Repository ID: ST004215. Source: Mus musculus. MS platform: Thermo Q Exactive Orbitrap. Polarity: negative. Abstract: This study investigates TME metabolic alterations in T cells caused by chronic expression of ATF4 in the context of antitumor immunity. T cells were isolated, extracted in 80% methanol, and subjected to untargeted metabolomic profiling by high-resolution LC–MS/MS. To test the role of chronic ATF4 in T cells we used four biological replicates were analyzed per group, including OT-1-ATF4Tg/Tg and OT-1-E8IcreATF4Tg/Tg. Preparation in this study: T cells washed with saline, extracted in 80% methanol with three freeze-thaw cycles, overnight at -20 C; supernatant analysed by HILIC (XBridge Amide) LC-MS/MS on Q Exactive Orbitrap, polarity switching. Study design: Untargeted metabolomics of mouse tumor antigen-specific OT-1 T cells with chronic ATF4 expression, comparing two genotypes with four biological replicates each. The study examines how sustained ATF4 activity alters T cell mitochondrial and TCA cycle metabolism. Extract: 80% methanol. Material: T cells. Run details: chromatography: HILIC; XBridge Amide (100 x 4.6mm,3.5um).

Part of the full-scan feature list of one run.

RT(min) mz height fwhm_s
1.56 109.041 4.2e5 8
1.56 91.030 3.2e5 11
1.56 89.047 2.6e5 6
1.56 97.041 2.1e5 15
1.56 132.057 2.0e5 10
1.56 92.026 1.7e5 6
1.56 130.041 1.5e5 10
1.56 110.036 1.3e5 6
1.56 89.034 1.3e5 6
1.56 134.036 1.3e5 6
1.56 149.047 1.2e5 35
1.56 89.020 1.2e5 6
1.56 171.067 9.3e4 8
1.56 178.062 6.5e4 8
1.56 205.073 6.4e4 49
1.56 159.077 4.9e4 67
1.56 103.023 3.8e4 18
1.58 117.056 4.2e5 42
1.58 92.012 3.4e5 18
1.58 144.041 2.1e5 5
1.58 135.020 1.7e5 20
1.58 99.020 1.4e5 35
1.58 115.051 1.0e5 39
1.58 141.031 9.5e4 52
1.58 150.040 9.2e4 20
1.58 150.031 7.3e4 92
1.58 72.993 6.9e4 20
1.58 116.044 6.8e4 10
1.58 108.045 4.9e4 64
1.58 152.047 4.9e4 52
1.58 78.035 3.9e4 30
1.61 89.015 1.9e5 8
1.61 116.075 1.9e5 34
1.61 130.071 1.3e5 12
1.61 190.109 1.3e5 20
1.61 125.024 7.7e4 57
1.61 196.073 6.0e4 10
1.61 138.031 5.2e4 57
1.61 145.087 5.0e4 92
1.61 88.012 4.8e4 10
1.61 173.118 4.8e4 40
1.61 116.063 3.8e4 32
1.64 120.038 4.4e5 61
1.64 89.028 4.3e5 23
1.64 130.081 2.7e5 19
1.64 116.076 2.4e5 47
1.64 101.024 2.1e5 89
1.64 130.095 1.5e5 29
1.64 102.056 1.2e5 86
1.64 195.114 1.0e5 34
1.64 130.077 9.8e4 17
1.64 165.067 9.3e4 64
1.64 295.140 8.6e4 37
1.64 119.039 8.2e4 117
1.64 89.035 7.7e4 13
1.64 100.040 6.0e4 27
1.64 116.079 5.6e4 14
1.64 91.055 4.6e4 32
1.67 131.084 3.3e5 34
1.67 113.024 1.8e5 76
1.67 71.014 1.7e5 61
1.67 177.040 1.7e5 144
1.67 208.935 1.6e5 62
1.67 221.067 1.5e5 142
1.67 193.098 1.4e5 51
1.67 187.042 1.3e5 10
1.67 165.078 1.2e5 57
1.67 136.892 1.2e5 17
1.67 117.069 1.0e5 69
1.67 167.083 5.2e4 49
1.67 154.062 5.2e4 45
1.67 213.088 4.1e4 55
1.67 117.039 3.0e4 16
1.67 119.054 2.9e4 25
1.70 89.022 4.5e5 29
1.70 130.047 2.7e5 22
1.70 123.056 2.7e5 155
1.70 116.067 2.2e5 29
1.70 257.114 1.7e5 51
1.70 130.079 1.3e5 25
1.70 130.098 1.1e5 22
1.70 196.843 9.2e4 27
1.70 116.038 9.1e4 27
1.70 99.045 6.7e4 46
1.70 112.015 5.5e4 49
1.70 158.046 5.1e4 59
1.70 143.083 5.0e4 19
1.70 195.087 4.9e4 44
1.70 181.072 4.8e4 22
1.70 185.057 4.1e4 41
1.72 130.243 2.7e5 15
1.72 143.035 2.6e5 59
1.72 129.931 2.4e5 14
1.72 130.128 2.3e5 8
1.72 139.051 1.9e5 109
1.72 88.936 1.8e5 20
1.72 93.009 1.6e5 25
1.72 123.028 1.4e5 99
1.72 190.051 1.3e5 46
1.72 86.025 1.2e5 52
